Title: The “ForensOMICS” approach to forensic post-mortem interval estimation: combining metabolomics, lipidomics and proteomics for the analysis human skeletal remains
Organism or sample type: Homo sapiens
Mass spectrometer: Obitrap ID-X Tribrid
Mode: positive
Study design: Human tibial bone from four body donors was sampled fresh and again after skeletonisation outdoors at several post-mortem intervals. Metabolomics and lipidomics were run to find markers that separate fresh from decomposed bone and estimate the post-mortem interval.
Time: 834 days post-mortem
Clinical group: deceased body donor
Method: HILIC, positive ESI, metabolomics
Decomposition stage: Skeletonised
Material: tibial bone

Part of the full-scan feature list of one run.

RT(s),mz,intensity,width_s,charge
497,155.081,7.8e4,4,-
498,141.102,8.0e4,5,-
498,208.105,1.3e5,3,-
499,114.091,4.1e5,3,-
499,212.139,2.6e5,7,-
499,169.097,2.2e5,5,-
499,141.958,2.0e5,4,-
499,182.985,8.7e4,4,-
499,500.318,8.5e4,3,-
499,836.085,8.3e4,7,-
500,637.467,3.9e5,6,2
500,615.453,3.7e5,6,1
500,216.134,3.7e5,4,1
500,593.441,3.4e5,6,1
500,725.519,3.2e5,8,1
500,301.197,3.1e5,4,1
500,242.160,2.9e5,4,-
500,549.414,2.9e5,2,2
500,432.280,2.8e5,12,-
500,659.982,2.6e5,8,-
500,388.254,2.6e5,11,1
500,681.994,2.4e5,7,-
500,476.306,2.3e5,15,1
500,527.401,2.3e5,2,2
500,520.332,2.2e5,12,-
500,769.545,2.2e5,6,2
500,645.464,2.0e5,6,2
500,426.198,2.0e5,3,-
500,344.227,2.0e5,8,-
500,623.451,1.9e5,7,2
500,733.516,1.9e5,2,-
500,689.490,1.8e5,11,1
500,462.234,1.7e5,3,-
500,579.425,1.6e5,14,2
500,791.557,1.6e5,2,2
500,711.503,1.5e5,12,-
500,564.357,1.5e5,15,1
500,608.384,1.4e5,7,-
500,141.077,1.4e5,4,-
500,513.386,1.4e5,2,-
500,755.529,1.4e5,7,2
500,535.901,1.2e5,3,-
500,667.979,1.2e5,13,-
500,483.376,1.1e5,2,2
500,704.509,1.1e5,12,-
500,687.430,1.1e5,11,-
500,621.391,1.1e5,2,-
500,540.324,1.0e5,6,-
500,813.571,1.0e5,8,2
500,665.418,9.9e4,5,-
500,372.259,9.8e4,3,-
500,327.201,9.5e4,9,-
500,284.206,9.0e4,3,-
500,572.431,8.9e4,4,-
500,460.311,8.8e4,10,-
500,329.145,8.6e4,5,-
500,552.351,8.6e4,3,3
500,695.346,8.6e4,7,-
500,880.113,8.5e4,3,-
500,599.378,8.5e4,4,-
500,740.462,8.5e4,2,-
500,448.180,8.5e4,5,-
500,259.176,8.4e4,2,-
500,557.914,8.3e4,7,-
500,577.743,8.3e4,4,-
500,857.597,8.2e4,7,2
500,493.983,8.1e4,3,-
500,469.287,8.1e4,5,-
500,753.972,8.1e4,6,-
500,585.301,8.1e4,2,-
500,682.496,7.9e4,14,-
500,306.891,1.5e5,3,-
500,303.883,1.3e5,3,-
500,186.980,9.9e4,4,-
500,470.811,7.5e4,3,-
501,144.590,1.1e5,5,-
501,254.160,2.7e5,3,-
501,173.460,2.6e5,3,-
501,406.219,2.0e5,4,1
501,238.116,1.1e5,5,-
501,143.615,1.1e5,5,-
502,571.344,3.9e5,6,1
502,166.083,3.2e5,6,-
502,287.196,1.8e5,3,-
502,309.178,1.4e5,5,-
502,368.229,1.2e5,5,-
502,342.213,1.1e5,5,-
502,143.613,7.7e4,2,-
502,144.593,7.6e4,3,-
502,799.555,7.3e4,9,-
503,457.288,9.1e4,3,-
504,132.101,3.5e5,3,-
504,593.943,1.9e5,6,-
504,301.186,1.5e5,4,-
504,709.444,1.0e5,9,-
504,349.183,8.5e4,3,-
504,393.210,8.0e4,6,-
504,416.285,7.7e4,9,-
504,481.261,7.4e4,3,-
504,681.492,3.2e5,12,-
